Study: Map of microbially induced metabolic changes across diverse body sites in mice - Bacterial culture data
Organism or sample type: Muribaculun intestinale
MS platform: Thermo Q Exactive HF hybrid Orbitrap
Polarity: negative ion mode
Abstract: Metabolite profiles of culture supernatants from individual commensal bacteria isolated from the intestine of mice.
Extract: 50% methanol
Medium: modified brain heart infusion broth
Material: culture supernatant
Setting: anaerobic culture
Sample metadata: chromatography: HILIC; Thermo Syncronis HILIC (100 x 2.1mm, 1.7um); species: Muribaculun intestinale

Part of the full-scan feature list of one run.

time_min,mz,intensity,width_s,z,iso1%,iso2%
5.16,390.165,2.9e4,5,-,-,-
5.16,311.079,2.3e4,4,1,24,33
5.16,377.027,1.0e4,3,-,-,-
5.16,359.064,9.9e3,3,-,-,-
5.17,260.022,4.8e4,4,-,-,-
5.17,159.029,4.6e4,6,-,-,-
5.17,562.247,3.1e4,6,1,27,-
5.17,153.000,1.6e4,5,-,-,-
5.17,186.040,1.5e4,6,-,-,-
5.17,441.233,1.1e4,5,-,-,-
5.18,136.861,2.5e4,22,-,-,-
5.18,535.184,2.0e4,3,-,-,-
5.18,530.236,1.1e4,5,-,-,-
5.18,245.042,1.1e4,23,-,-,-
5.19,136.862,8.6e4,23,-,-,-
5.19,200.055,5.0e4,6,-,-,-
5.19,319.982,4.9e4,9,-,-,-
5.19,281.086,3.7e4,8,-,-,-
5.19,125.024,3.4e4,10,-,-,-
5.19,218.032,3.3e4,8,-,-,-
5.19,290.033,2.5e4,3,-,-,-
5.19,217.034,2.2e4,5,-,-,-
5.19,218.959,2.1e4,10,-,-,-
5.19,176.056,2.0e4,12,-,-,-
5.19,89.008,1.9e4,12,-,-,-
5.19,217.036,1.8e4,8,-,-,-
5.19,370.080,1.8e4,5,-,-,-
5.19,220.027,1.2e4,13,-,-,-
5.19,495.257,1.0e4,4,-,-,-
5.19,409.207,9.5e3,9,-,-,-
5.19,157.050,9.4e3,11,-,-,-
5.20,519.156,8.9e4,3,1,21,-
5.20,85.029,7.5e4,4,-,-,-
5.20,322.070,5.8e4,4,-,-,-
5.20,226.799,5.2e4,10,-,-,-
5.20,295.051,5.1e4,4,-,-,-
5.20,344.090,4.8e4,5,-,-,-
5.20,278.979,4.3e4,10,1,11,-
5.20,228.798,4.0e4,10,-,-,-
5.20,95.013,3.6e4,8,-,-,-
5.20,102.933,3.2e4,16,-,-,-
5.20,360.999,3.0e4,3,-,-,-
5.20,358.999,2.3e4,5,-,-,-
5.20,405.004,2.3e4,4,-,-,-
5.20,260.074,2.3e4,3,-,-,-
5.20,185.027,2.3e4,8,-,-,-
5.20,260.072,2.2e4,5,-,-,-
5.20,544.180,2.2e4,5,-,-,-
5.20,404.181,1.7e4,3,-,-,-
5.20,207.050,1.7e4,9,-,-,-
5.20,395.049,1.6e4,4,-,-,-
5.20,483.244,1.6e4,9,-,-,-
5.20,366.072,1.6e4,5,-,-,-
5.20,343.035,1.5e4,5,-,-,-
5.20,91.028,1.5e4,7,-,-,-
5.20,297.048,1.4e4,5,-,-,-
5.20,98.949,1.4e4,13,-,-,-
5.20,388.116,1.2e4,4,-,-,-
5.20,243.134,1.2e4,11,-,-,-
5.20,83.014,1.1e4,7,-,-,-
5.20,99.008,1.0e4,23,-,-,-
5.20,386.986,1.0e4,3,-,-,-
5.20,362.995,9.4e3,4,-,-,-
5.21,90.027,8.7e4,38,-,-,-
5.21,226.801,8.5e4,33,-,-,-
5.21,249.807,5.1e4,3,-,-,-
5.21,284.124,1.9e4,12,-,-,-
5.21,317.033,1.7e4,5,-,-,-
5.21,397.207,1.7e4,5,-,-,-
5.21,189.040,1.1e4,5,-,-,-
5.21,138.859,1.1e4,27,-,-,-
5.21,285.144,1.0e4,5,-,-,-
5.22,158.938,2.4e4,10,-,-,-
5.22,255.071,2.1e4,9,-,-,-
5.22,89.040,2.0e4,7,-,-,-
5.22,114.948,1.8e4,10,-,-,-
5.22,290.102,1.4e4,8,-,-,-
5.24,367.104,6.0e4,7,1,13,-
5.24,157.061,3.3e4,6,-,-,-
5.24,207.050,2.5e4,5,-,-,-
5.24,293.048,2.5e4,11,-,-,-
5.24,133.991,1.9e4,5,-,-,-
5.24,165.040,1.8e4,10,-,-,-
5.24,104.929,1.7e4,14,-,-,-
5.24,309.021,1.2e4,10,-,-,-
5.24,127.928,1.0e4,37,-,-,-
5.24,280.980,9.9e3,16,-,-,-
5.25,180.972,4.8e4,27,-,-,-
5.25,240.050,2.3e4,4,-,-,-
5.25,366.107,1.6e4,7,-,-,-
5.25,455.249,1.4e4,5,-,-,-
5.25,272.124,9.8e3,8,-,-,-
5.26,196.946,9.4e3,17,-,-,-
5.27,342.165,7.0e4,5,1,17,-
5.27,102.956,6.8e4,38,-,-,-
5.28,310.064,2.9e4,9,-,-,-
5.28,180.899,2.8e4,40,-,-,-
5.28,222.043,1.8e4,4,-,-,-
5.28,278.069,1.7e4,4,-,-,-
5.28,422.140,1.3e4,5,-,-,-
5.28,334.116,1.2e4,5,-,-,-
5.28,366.126,1.2e4,3,-,-,-
5.29,85.029,8.6e4,7,-,-,-
5.29,185.949,2.9e4,7,-,-,-
5.29,111.008,2.3e4,4,-,-,-
5.29,349.124,1.8e4,6,-,-,-
5.29,383.192,1.3e4,6,-,-,-
5.29,89.009,1.3e4,12,-,-,-
5.29,148.938,1.3e4,29,-,-,-
5.29,179.100,1.1e4,10,-,-,-
5.29,278.054,9.8e3,4,-,-,-
5.31,347.993,3.2e4,6,-,-,-
5.31,182.896,1.0e4,41,-,-,-
5.32,283.077,9.1e4,6,1,7,-
5.32,356.145,1.3e4,7,-,-,-
5.32,310.113,1.3e4,8,-,-,-
5.32,89.040,1.1e4,18,-,-,-
5.32,100.040,1.1e4,14,-,-,-
5.32,150.916,9.6e3,35,-,-,-
5.33,220.082,5.9e4,7,1,7,-
5.33,207.050,2.1e4,20,-,-,-
5.34,148.918,7.6e4,35,-,-,-
5.34,346.139,7.2e4,4,1,21,-
5.34,441.233,5.9e4,6,1,27,-
5.34,254.066,2.6e4,7,-,-,-
5.34,104.953,2.6e4,35,-,-,-
5.34,226.035,2.4e4,7,-,-,-
5.34,390.165,2.2e4,4,-,-,-
5.34,140.985,2.1e4,75,-,-,-
5.34,362.874,2.0e4,124,-,-,-
5.34,279.064,1.9e4,6,-,-,-
5.34,430.028,1.7e4,41,-,-,-
5.34,579.244,1.5e4,4,-,-,-
5.34,263.102,1.5e4,7,-,-,-
5.35,194.923,7.6e4,32,-,-,-
5.35,218.066,6.1e4,5,1,8,-
5.35,356.254,4.2e4,4,1,17,-
5.35,404.181,3.3e4,4,1,25,-
5.35,260.915,2.8e4,21,-,-,-
5.35,284.098,2.8e4,82,-,-,-
5.35,144.943,2.1e4,43,-,-,-
5.35,136.894,2.0e4,33,-,-,-
5.35,164.057,1.8e4,4,-,-,-
5.35,136.909,1.6e4,44,-,-,-
5.35,191.931,1.4e4,44,-,-,-
5.35,374.129,1.2e4,25,-,-,-
5.35,338.857,1.1e4,17,-,-,-
5.37,90.933,8.1e4,22,-,-,-
5.37,625.300,3.9e4,6,1,27,-
5.37,277.154,3.6e4,5,-,-,-
5.37,92.929,3.2e4,15,-,-,-
5.37,188.932,2.7e4,44,-,-,-
5.37,179.883,1.3e4,10,-,-,-
5.38,180.875,5.7e4,9,1,9,42
5.38,438.165,3.8e4,3,1,22,-
5.38,101.980,1.4e4,12,-,-,-
5.39,258.914,3.2e4,36,-,-,-
5.39,469.228,2.8e4,4,1,28,-
5.39,157.013,9.7e3,8,-,-,-
5.39,239.139,9.5e3,4,-,-,-
5.40,273.108,6.9e4,5,1,12,-
5.40,217.082,1.5e4,6,-,-,-
5.40,196.921,1.2e4,30,-,-,-
5.40,415.164,1.2e4,4,-,-,-
5.42,296.099,7.4e4,4,1,10,-
5.42,196.072,5.1e4,5,-,-,-
5.42,260.087,1.2e4,5,-,-,-
5.42,282.069,1.2e4,6,-,-,-
5.43,463.179,2.3e4,5,-,-,-
5.43,494.176,2.1e4,4,-,-,-
5.43,291.097,1.9e4,7,-,-,-
5.44,155.082,8.7e4,6,-,-,-
5.44,514.192,4.9e4,4,1,31,-
5.44,382.100,4.8e4,4,1,20,-
5.44,201.820,4.2e4,4,-,-,-
5.44,171.040,3.3e4,11,-,-,-
5.44,350.090,1.8e4,4,-,-,-
5.44,195.810,1.7e4,5,-,-,-
5.44,414.161,1.6e4,4,-,-,-
5.44,595.271,1.6e4,4,-,-,-
5.44,259.027,1.4e4,6,-,-,-
5.44,328.113,1.3e4,5,-,-,-
5.44,199.804,9.8e3,4,-,-,-
5.45,235.048,9.3e4,5,1,8,31
5.45,262.067,8.8e4,4,-,-,-
5.45,484.177,6.1e4,6,1,15,-
5.45,300.996,5.8e4,6,1,10,41
5.45,421.132,5.4e4,4,-,-,-
5.45,345.092,5.4e4,5,1,15,-
5.45,298.996,5.0e4,5,-,-,-
5.45,200.069,4.9e4,5,-,-,-
5.45,257.030,4.2e4,6,-,-,-
5.45,283.032,4.2e4,6,-,-,-
5.45,345.001,3.8e4,6,1,11,-
5.45,221.053,3.8e4,6,-,-,-
5.45,118.050,2.7e4,5,-,-,-
5.45,306.069,2.7e4,6,-,-,-
5.45,326.983,2.7e4,5,-,-,-
5.45,203.818,2.6e4,3,-,-,-
5.45,269.038,2.6e4,6,-,-,-
5.45,197.807,2.2e4,4,-,-,-
5.45,401.129,2.1e4,4,-,-,-
5.45,311.085,1.7e4,5,-,-,-
5.45,293.994,1.6e4,5,-,-,-
5.45,359.912,1.3e4,3,-,-,-
5.45,560.234,1.2e4,4,-,-,-
5.45,273.001,1.2e4,6,-,-,-
5.45,361.909,1.1e4,4,-,-,-
5.45,322.978,1.1e4,6,-,-,-
5.45,498.218,1.1e4,3,-,-,-
5.45,289.040,1.1e4,6,-,-,-
5.46,335.046,2.9e4,6,-,-,-
5.46,161.056,2.0e4,6,-,-,-
5.46,530.190,1.5e4,3,-,-,-
5.46,629.265,1.3e4,4,-,-,-
5.48,270.750,9.6e4,7,-,-,-
5.48,280.995,9.0e4,4,-,-,-
5.48,278.997,8.1e4,4,-,-,-
5.48,180.812,4.3e4,6,-,-,-
5.48,180.813,4.0e4,7,-,-,-
5.48,272.748,2.6e4,7,-,-,-
5.48,182.810,1.6e4,7,-,-,-
5.48,366.088,1.6e4,4,-,-,-
5.48,226.760,1.5e4,4,-,-,-
5.48,344.145,1.4e4,4,-,-,-
5.48,206.788,1.3e4,4,-,-,-
5.48,443.249,1.3e4,3,-,-,-
5.49,203.819,9.0e4,6,-,-,-
5.49,222.764,7.9e4,4,-,-,-
5.49,356.127,7.8e4,5,1,17,-
5.49,268.752,7.1e4,7,-,-,-
5.49,274.056,7.1e4,6,1,9,-
5.49,224.762,6.0e4,4,-,-,-
5.49,225.087,3.4e4,30,1,12,-
5.49,220.766,3.4e4,5,-,-,-
5.49,258.981,3.3e4,6,-,-,-
5.49,260.979,3.0e4,6,-,-,-
5.49,328.150,2.9e4,6,-,-,-
5.49,171.029,1.3e4,6,-,-,-
5.50,162.838,7.0e4,8,-,-,-
5.50,160.841,7.0e4,10,-,-,-
5.50,305.080,4.7e4,4,-,-,-
5.50,204.790,2.0e4,4,-,-,-
5.50,208.786,1.2e4,4,-,-,-
5.51,331.107,8.9e4,76,-,-,-
5.51,265.043,3.7e4,5,-,-,-
5.51,287.123,3.2e4,7,-,-,-
5.51,164.835,2.1e4,11,-,-,-
5.51,185.844,2.0e4,14,-,-,-
5.51,369.176,1.4e4,5,-,-,-
5.51,290.102,1.3e4,7,-,-,-
5.51,432.028,1.1e4,28,-,-,-
5.51,262.910,1.1e4,20,-,-,-
5.53,166.054,5.1e4,86,-,-,-
5.53,183.847,3.2e4,19,-,-,-
5.53,92.929,2.8e4,6,-,-,-
5.53,222.043,2.2e4,5,-,-,-
5.53,185.949,1.7e4,7,-,-,-
5.53,390.102,1.5e4,6,-,-,-
5.53,341.063,1.2e4,7,-,-,-
5.53,248.959,1.1e4,20,-,-,-
5.54,139.984,4.0e4,4,-,-,-
5.55,86.993,2.0e4,2,-,-,-
5.56,311.157,4.2e4,4,-,-,-
5.56,174.040,3.8e4,6,-,-,-
5.56,566.281,2.4e4,4,1,21,-
5.56,270.145,2.1e4,8,-,-,-
5.56,324.080,1.6e4,6,-,-,-
5.56,526.232,1.6e4,6,-,-,-
5.56,282.069,1.6e4,4,-,-,-
5.56,423.233,1.4e4,4,-,-,-
5.56,388.171,1.4e4,4,-,-,-
5.56,385.150,1.3e4,5,-,-,-
5.57,196.072,4.9e4,5,-,-,-
5.57,309.069,2.2e4,10,-,-,-
5.57,393.102,2.1e4,6,-,-,-
5.57,503.213,1.7e4,4,-,-,-
5.57,328.186,1.5e4,4,-,-,-
5.57,279.147,1.1e4,4,-,-,-
5.59,353.168,2.3e4,4,-,-,-
5.59,250.059,2.1e4,5,-,-,-
5.59,331.186,1.3e4,4,-,-,-
5.59,299.098,1.2e4,6,-,-,-
5.60,342.238,1.0e5,8,1,20,-
5.60,87.023,9.1e4,3,-,-,-
5.60,302.098,8.7e4,4,1,13,6
5.60,199.021,5.7e4,18,-,-,-
5.60,238.032,1.2e4,15,-,-,-
5.60,192.944,1.2e4,20,-,-,-
5.60,194.996,1.0e4,3,-,-,-
5.61,234.938,1.0e5,9,-,-,-
5.61,86.993,9.2e4,2,-,-,-
5.61,227.936,5.3e4,15,-,-,-
5.61,320.074,4.6e4,74,-,-,-
5.61,88.988,1.7e4,70,-,-,-
5.61,430.254,9.7e3,3,-,-,-
5.62,212.980,9.8e4,13,-,-,-
5.62,86.993,9.4e4,3,-,-,-
5.62,83.025,4.0e4,19,-,-,-
5.62,392.142,3.6e4,4,-,-,-
5.62,190.949,2.9e4,20,-,-,-
5.62,159.867,1.7e4,23,-,-,-
5.62,87.002,1.6e4,7,-,-,-
5.62,148.954,1.0e4,10,-,-,-
5.63,128.932,9.7e4,3,-,-,-
5.63,82.946,1.4e4,5,-,-,-
5.63,130.929,1.3e4,3,-,-,-
5.63,84.943,1.0e4,5,-,-,-
5.64,259.092,3.0e4,5,-,-,-
5.64,188.933,2.0e4,14,-,-,-
5.66,342.165,8.4e4,4,1,15,-
5.66,264.993,6.8e4,18,-,-,-
5.66,105.019,4.7e4,13,-,-,-
5.66,307.003,4.5e4,13,-,-,-
5.66,190.017,4.4e4,6,-,-,-
5.66,291.097,3.3e4,6,-,-,-
5.66,318.959,2.5e4,11,-,-,-
5.66,316.959,2.3e4,14,-,-,-
5.66,194.006,2.0e4,33,-,-,-
5.66,227.077,1.9e4,5,-,-,-
5.66,322.072,1.9e4,45,-,-,-
5.66,315.093,1.5e4,6,-,-,-
5.66,390.124,1.3e4,15,-,-,-
5.66,609.286,1.0e4,3,-,-,-
5.67,342.935,2.6e4,25,-,-,-
5.67,146.959,2.1e4,20,-,-,-
5.67,414.197,1.3e4,4,-,-,-
5.67,285.081,1.1e4,16,-,-,-
5.67,384.946,1.1e4,13,-,-,-
5.67,215.016,1.0e4,15,-,-,-
5.68,157.869,3.4e4,49,1,21,39
5.68,278.944,3.1e4,13,-,-,-
5.68,456.208,2.6e4,4,-,-,-
5.68,227.049,2.5e4,4,-,-,-
5.68,453.208,2.2e4,4,-,-,-
5.68,368.192,1.6e4,4,-,-,-
5.68,404.169,1.4e4,4,-,-,-
5.68,112.040,1.4e4,6,-,-,-
5.69,425.202,3.8e4,5,1,30,-
5.69,228.798,3.4e4,34,-,-,-
5.69,376.150,2.6e4,4,-,-,-
5.69,188.056,2.5e4,6,-,-,-
5.69,373.113,1.6e4,18,-,-,-
5.69,374.990,1.3e4,13,-,-,-
5.69,254.964,1.0e4,15,-,-,-
5.69,186.987,1.0e4,18,-,-,-
5.69,179.879,9.8e3,13,-,-,-
5.70,226.801,8.9e4,35,-,-,-
5.70,86.994,6.7e4,3,-,-,-
5.70,236.934,4.0e4,19,-,-,-
5.70,440.101,4.0e4,25,1,17,-
5.70,146.964,3.7e4,23,-,-,-
5.70,217.047,3.6e4,13,-,-,-
5.70,425.239,2.4e4,5,-,-,-
5.70,263.102,2.3e4,4,-,-,-
5.70,257.113,1.9e4,6,-,-,-
5.70,216.050,1.7e4,5,-,-,-
5.70,87.015,1.6e4,6,-,-,-
5.70,344.936,1.6e4,16,-,-,-
5.70,207.912,1.3e4,31,-,-,-
5.70,295.923,1.2e4,15,-,-,-
5.70,273.144,1.2e4,6,-,-,-
5.70,386.946,1.0e4,11,-,-,-
5.71,127.001,1.0e5,33,-,-,-
5.71,87.023,9.3e4,11,-,-,-
5.71,332.124,5.8e4,4,1,16,-
5.71,171.986,4.2e4,32,-,-,-
5.71,173.056,3.5e4,6,-,-,-
5.71,227.076,2.7e4,13,-,-,-
5.71,87.004,2.0e4,10,-,-,-
5.71,482.111,1.9e4,14,-,-,-
5.71,190.887,1.4e4,28,-,-,-
5.71,101.980,1.1e4,16,-,-,-
5.73,328.150,8.7e4,5,-,-,-
5.73,87.012,1.9e4,6,-,-,-
5.73,87.014,1.6e4,5,-,-,-
5.73,219.044,1.3e4,11,-,-,-
5.74,110.035,1.3e4,86,-,-,-
5.74,156.877,1.3e4,18,-,-,-
5.75,332.980,1.2e4,28,-,-,-
5.75,204.050,1.2e4,7,-,-,-
5.76,112.051,2.0e4,4,-,-,-
5.76,374.210,1.1e4,6,-,-,-
5.77,266.087,1.0e5,11,1,10,-
5.77,347.993,3.2e4,6,-,-,-
5.77,302.925,1.3e4,26,-,-,-
5.78,279.064,2.3e4,7,-,-,-
5.78,283.077,2.3e4,6,-,-,-
5.78,157.025,1.3e4,6,-,-,-
5.80,328.223,6.8e4,6,1,18,-
5.80,450.244,5.0e4,4,1,18,-
5.80,427.218,2.8e4,5,-,-,-
5.80,220.082,2.6e4,6,-,-,-
5.81,314.171,9.0e4,4,1,14,-
5.81,116.928,8.8e4,23,-,-,-
5.81,409.217,6.5e4,4,1,17,-
5.81,256.058,6.2e4,6,1,9,33
5.81,249.134,5.9e4,4,1,11,-
5.81,459.317,5.0e4,3,-,-,-
5.81,265.131,3.7e4,4,-,-,-
